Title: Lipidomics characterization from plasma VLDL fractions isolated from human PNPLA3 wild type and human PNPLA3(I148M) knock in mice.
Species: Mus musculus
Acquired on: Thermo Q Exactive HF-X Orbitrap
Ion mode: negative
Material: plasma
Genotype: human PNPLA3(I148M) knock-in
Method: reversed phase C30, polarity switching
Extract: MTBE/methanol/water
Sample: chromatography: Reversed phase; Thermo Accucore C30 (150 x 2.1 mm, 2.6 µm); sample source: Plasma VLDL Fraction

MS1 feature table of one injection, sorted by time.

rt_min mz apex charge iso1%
15.43 232.9320 9.4e4 - -
15.43 230.0414 6.9e4 - -
15.44 590.8978 6.1e4 - -
15.46 249.9638 1.3e5 - -
15.46 355.0871 8.7e4 - -
15.47 735.5823 9.5e4 - -
15.49 552.9420 7.3e4 - -
15.49 427.9711 7.2e4 - -
15.49 413.0908 6.6e4 - -
15.49 216.1178 6.0e4 - -
15.50 458.8945 7.2e4 - -
15.52 249.1198 9.2e4 - -
15.52 750.5457 8.6e4 - -
15.52 243.0604 7.9e4 - -
15.52 507.2073 5.9e4 - -
15.53 301.5255 6.9e4 - -
15.56 446.9063 1.5e5 - -
15.56 582.8815 8.4e4 - -
15.56 262.9895 8.4e4 - -
15.56 372.1270 7.7e4 - -
15.56 239.9028 7.3e4 - -
15.56 709.6476 7.0e4 - -
15.58 224.8674 1.5e5 - -
15.58 350.8676 1.1e5 - -
15.58 1029.8736 8.9e4 - -
15.58 495.4787 8.5e4 - -
15.58 329.1586 7.5e4 - -
15.58 844.6075 7.2e4 - -
15.58 536.8638 6.2e4 - -
15.58 357.1527 6.1e4 - -
15.58 471.9433 5.8e4 - -
15.58 562.8741 4.8e4 - -
15.59 248.7299 1.3e5 - -
15.59 312.9111 1.1e5 - -
15.59 259.9359 8.9e4 - -
15.59 288.9364 7.4e4 - -
15.59 231.0485 5.4e4 - -
15.59 638.8127 5.3e4 - -
15.61 248.8263 9.7e4 - -
15.66 393.9434 6.8e4 - -
15.68 399.9600 8.1e4 - -
15.68 228.9052 7.9e4 - -
15.68 247.9836 7.4e4 - -
15.68 411.3849 4.8e4 - -
15.69 829.6445 1.4e5 1 55
15.69 237.0756 8.2e4 - -
15.71 224.8712 1.3e5 - -
15.71 249.1171 1.1e5 - -
15.71 285.9093 7.4e4 - -
15.71 455.1517 7.3e4 - -
15.72 264.9343 7.3e4 - -
15.74 249.0098 1.9e5 - -
15.74 806.5924 8.2e4 - -
15.74 640.8104 7.9e4 - -
15.74 301.5267 6.0e4 - -
15.77 752.5610 8.1e4 - -
15.77 427.1562 5.5e4 - -
15.80 248.8270 1.0e5 - -
15.80 753.5745 9.5e4 - -
15.80 534.9310 7.1e4 - -
15.80 300.0817 5.4e4 - -
15.81 685.5896 1.3e5 - -
15.81 735.5822 8.0e4 - -
15.81 642.8070 6.7e4 - -
15.83 688.9578 8.6e4 - -
15.83 803.6288 7.6e4 - -
15.83 218.0781 7.4e4 - -
15.83 540.9237 5.0e4 - -
15.84 471.9429 5.9e4 - -
15.86 227.0281 7.4e4 - -
15.86 509.4944 7.2e4 - -
15.86 229.1080 5.7e4 - -
15.87 358.0868 8.1e4 - -
15.87 245.9889 7.7e4 - -
15.89 455.4116 4.7e4 - -
15.90 582.9087 9.0e4 - -
15.90 262.9896 8.5e4 - -
15.90 576.8825 7.8e4 - -
15.90 552.9425 7.8e4 - -
15.90 232.9319 7.7e4 - -
15.90 339.9048 6.4e4 - -
15.91 484.9547 1.0e5 - -
15.91 507.2075 9.2e4 - -
15.91 731.6230 8.8e4 - -
15.91 301.1152 8.7e4 - -
15.91 840.9462 7.4e4 - -
15.91 527.4668 6.7e4 - -
15.91 454.4353 5.6e4 - -
15.91 209.9264 5.4e4 - -
15.91 590.8975 5.0e4 - -
15.93 482.9576 9.7e4 - -
15.93 770.9612 9.6e4 - -
15.93 550.9450 8.0e4 - -
15.94 344.0910 8.5e4 - -
15.94 427.9716 7.4e4 - -
15.94 300.0816 6.9e4 - -
15.96 428.1014 6.2e4 - -
15.96 499.4367 5.2e4 - -
15.97 554.8738 1.0e5 - -
15.97 758.9431 8.6e4 - -
15.97 228.9054 7.4e4 - -
15.97 219.0984 6.9e4 - -
15.97 273.1203 6.3e4 - -
15.99 325.1844 7.6e4 - -
15.99 602.8532 6.2e4 - -
16.00 455.1518 8.9e4 - -
16.00 536.8636 7.9e4 - -
16.00 430.9277 5.2e4 - -
16.02 540.8576 1.1e5 - -
16.02 248.7297 1.0e5 - -
16.02 250.1601 9.8e4 - -
16.02 249.2142 9.4e4 - -
16.03 582.8823 1.1e5 - -
16.03 413.0907 9.8e4 - -
16.03 616.8700 6.9e4 - -
16.03 287.0695 6.7e4 - -
16.05 290.1194 8.7e4 - -
16.06 920.9517 7.2e4 - -
16.08 439.4160 1.4e5 - -
16.08 249.1195 1.1e5 - -
16.08 371.9016 8.6e4 - -
16.08 301.1152 7.3e4 - -
16.08 266.9106 5.6e4 - -
16.09 638.8130 6.2e4 - -
16.09 522.9108 5.0e4 - -
16.11 362.8759 1.1e5 - -
16.11 350.8674 1.0e5 - -
16.11 227.0281 8.0e4 - -
16.11 372.1271 7.2e4 - -
16.11 455.4110 5.9e4 - -
16.11 399.9601 4.6e4 - -
16.12 582.9093 9.4e4 - -
16.12 278.1109 7.5e4 - -
16.12 590.8980 5.8e4 - -
16.15 829.6454 1.0e5 - -
16.16 677.5454 1.3e5 - -
16.16 538.9264 1.2e5 - -
16.16 731.6229 9.1e4 - -
16.16 652.8287 8.2e4 - -
16.16 306.9195 6.7e4 - -
16.16 471.9432 6.0e4 - -
16.18 609.5585 1.4e5 - -
16.18 550.9444 6.3e4 - -
16.18 472.9359 6.0e4 - -
16.19 238.0078 9.4e4 - -
16.19 237.0756 8.5e4 - -
16.22 624.8597 8.0e4 - -
16.22 300.0815 7.6e4 - -
16.22 393.9435 5.6e4 - -
16.24 536.8638 9.4e4 - -
16.24 500.9063 7.5e4 - -
16.24 266.9103 7.1e4 - -
16.24 427.9719 6.6e4 - -
16.25 357.1529 7.7e4 - -
16.27 228.9053 9.5e4 - -
16.27 396.8915 8.7e4 - -
16.27 250.9641 6.0e4 - -
16.28 425.4001 6.2e4 - -
16.30 770.9611 9.4e4 - -
16.30 468.4512 7.9e4 - -
16.30 372.1271 7.4e4 - -
16.30 315.0819 6.9e4 - -
16.31 840.9468 8.6e4 - -
16.31 232.9318 7.4e4 - -
16.33 248.8314 9.8e4 - -
16.33 709.6472 8.9e4 - -
16.33 288.9365 7.7e4 - -
16.33 203.0600 6.7e4 - -
16.34 640.8100 7.7e4 - -
16.34 209.1542 7.7e4 - -
16.34 467.9483 5.9e4 - -
16.34 386.1303 5.8e4 - -
16.34 582.9085 5.8e4 - -
16.36 278.1110 9.2e4 - -
16.36 582.8818 8.6e4 - -
16.36 793.6289 7.5e4 - -
16.37 231.0484 8.2e4 - -
16.39 247.9834 1.0e5 - -
16.40 224.8674 1.5e5 - -
16.41 483.4426 1.3e5 - -
16.41 346.9973 9.0e4 - -
16.41 540.8578 8.6e4 - -
16.41 399.9599 6.8e4 - -
16.43 224.8711 1.3e5 - -
16.43 731.6232 9.0e4 - -
16.43 425.4005 7.7e4 - -
16.43 219.0983 7.6e4 - -
16.43 552.9424 7.2e4 - -
16.43 317.9654 6.5e4 - -
16.43 229.1074 5.4e4 - -
16.43 539.5052 5.3e4 - -
16.45 225.8969 9.2e4 - -
16.45 610.8428 6.2e4 - -
16.46 527.4669 9.0e4 - -
16.46 249.1165 8.5e4 - -
16.48 421.9424 7.2e4 - -
16.49 482.9575 7.9e4 - -
16.52 248.9374 2.0e5 - -
16.52 227.0281 9.3e4 - -
16.52 325.9556 6.0e4 - -
